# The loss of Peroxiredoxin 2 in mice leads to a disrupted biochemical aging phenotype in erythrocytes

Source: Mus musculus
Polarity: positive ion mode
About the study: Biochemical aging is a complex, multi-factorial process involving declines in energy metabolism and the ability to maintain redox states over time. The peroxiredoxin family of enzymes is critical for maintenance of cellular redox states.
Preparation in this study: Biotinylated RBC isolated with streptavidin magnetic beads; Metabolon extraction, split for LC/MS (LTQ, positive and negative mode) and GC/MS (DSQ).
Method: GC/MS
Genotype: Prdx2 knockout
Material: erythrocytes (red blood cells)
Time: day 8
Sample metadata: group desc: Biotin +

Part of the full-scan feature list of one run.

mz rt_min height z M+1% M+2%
202.3 14.72 5.9e5 - - -
78.1 14.72 5.8e5 - - -
366.8 14.72 5.7e5 - - -
273.3 14.72 5.5e5 - - -
103.1 14.72 5.3e5 - - -
195.1 14.72 4.9e5 - - -
183.2 14.72 4.9e5 - - -
311.3 14.72 4.8e5 - - -
209.2 14.72 4.6e5 - - -
231.3 14.72 4.4e5 - - -
53.1 14.72 4.3e5 - - -
84.1 14.72 4.2e5 - - -
212.2 14.72 3.9e5 - - -
283.3 14.72 3.9e5 - - -
61.0 14.72 3.8e5 - - -
186.2 14.72 3.6e5 - - -
154.3 14.72 3.5e5 - - -
211.2 14.72 3.4e5 - - -
198.3 14.72 3.3e5 - - -
339.4 14.72 3.3e5 - - -
241.4 14.72 3.3e5 - - -
54.2 14.72 3.2e5 - - -
300.4 14.72 3.2e5 - - -
254.6 14.72 3.2e5 - - -
313.3 14.72 3.2e5 - - -
182.2 14.72 2.8e5 - - -
89.1 14.72 2.8e5 - - -
143.1 14.73 2.2e6 - - -
206.5 14.77 4.6e5 - - -
206.2 15.06 3.3e5 - - -
190.9 15.10 2.9e5 - - -
206.2 15.17 3.1e5 - - -
72.4 15.18 2.9e5 - - -
206.3 15.31 3.2e5 - - -
206.4 15.41 4.1e5 - - -
72.5 15.57 3.6e5 - - -
280.6 15.73 2.9e5 - - -
72.5 15.77 3.1e5 - - -
206.3 16.12 3.9e5 - - -
206.3 16.36 3.2e5 - - -
311.3 16.38 1.3e6 1 28 7
72.5 16.39 3.3e5 - - -
128.9 16.39 2.9e5 1 9 23
280.7 16.39 3.6e5 - - -
133.1 16.45 2.8e5 - - -
206.2 16.48 2.9e5 - - -
206.5 16.51 8.0e5 - - -
206.6 16.68 7.0e5 - - -
206.3 16.78 3.3e5 - - -
191.1 16.83 3.2e5 - - -
206.2 16.91 3.3e5 - - -
206.4 16.99 4.6e5 - - -
206.4 17.20 4.7e5 - - -
206.5 17.28 5.7e5 - - -
72.5 17.36 3.4e5 - - -
311.3 17.38 3.9e5 1 26 17
206.3 17.39 3.1e5 - - -
206.4 17.56 3.7e5 - - -
72.5 17.75 3.3e5 - - -
206.4 17.83 4.6e5 - - -
